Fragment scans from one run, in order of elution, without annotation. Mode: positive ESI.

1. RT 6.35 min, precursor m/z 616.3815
393.9621 20, 455.9804 24, 475.9897 16, 477.9871 30, 540.0037 83, 558.0134 24, 560.3170 83, 561.3231 36, 562.3325 14, 616.3815 1000

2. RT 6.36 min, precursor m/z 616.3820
413.9722 18, 455.9834 19, 475.9914 17, 477.9850 31, 540.0034 66, 558.0139 34, 560.3174 104, 561.3232 31, 562.3298 22, 616.3817 1000

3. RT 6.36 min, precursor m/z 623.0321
331.9439 125, 393.9633 211, 413.9705 113, 415.9654 130, 455.9803 194, 475.9893 239, 477.9851 358, 540.0034 1000, 558.0142 339, 623.0312 884

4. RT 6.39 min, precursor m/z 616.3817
393.9628 26, 455.9834 20, 475.9904 25, 477.9862 40, 540.0045 85, 558.0142 41, 560.3185 79, 561.3197 31, 562.3328 23, 616.3823 1000

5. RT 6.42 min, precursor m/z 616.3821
351.9518 182, 393.9649 241, 413.9719 129, 415.9658 143, 455.9822 271, 475.9901 231, 477.9834 397, 540.0042 875, 558.0141 352, 616.3824 1000

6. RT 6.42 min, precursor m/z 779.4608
407.2287 14, 649.3254 20, 723.3911 42, 724.4046 19, 735.4214 14, 776.4906 11, 779.4609 1000

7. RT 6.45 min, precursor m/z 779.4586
723.3926 57, 724.3997 18, 779.4603 1000

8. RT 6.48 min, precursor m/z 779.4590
198.9517 41, 723.3896 68, 779.4597 1000

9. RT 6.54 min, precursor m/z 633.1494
216.9017 13, 223.0518 19, 225.0271 23, 299.0493 16, 301.0489 13, 355.0611 17, 356.0627 16, 357.0580 37, 630.4033 28, 633.1511 1000

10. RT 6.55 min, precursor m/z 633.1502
73.0115 15, 225.0388 22, 286.0004 17, 286.9969 30, 299.0529 28, 301.0503 24, 355.0568 20, 357.0569 50, 358.0624 19, 633.1499 1000

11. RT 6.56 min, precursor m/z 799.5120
151.0485 32, 219.1050 39, 279.1448 117, 407.2329 303, 408.2404 65, 488.2961 270, 489.2957 94, 663.4135 121, 664.4138 33, 799.5106 1000

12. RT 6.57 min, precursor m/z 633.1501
223.0453 22, 224.0469 15, 225.0261 19, 225.0459 18, 300.0504 20, 301.0463 34, 355.0604 27, 356.0681 18, 357.0607 52, 633.1497 1000

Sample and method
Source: Staphylococcus sp.
MS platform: impact HD
Preparation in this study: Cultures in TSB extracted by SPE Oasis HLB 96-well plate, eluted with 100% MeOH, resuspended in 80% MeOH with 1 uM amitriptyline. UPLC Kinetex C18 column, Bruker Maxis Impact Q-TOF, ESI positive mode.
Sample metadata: setting: human skin isolate; extract: SPE HLB, 100% MeOH elution; material: culture extract of skin isolate; medium: TSB
Title: Human Skin Microbiome Isolates
Repository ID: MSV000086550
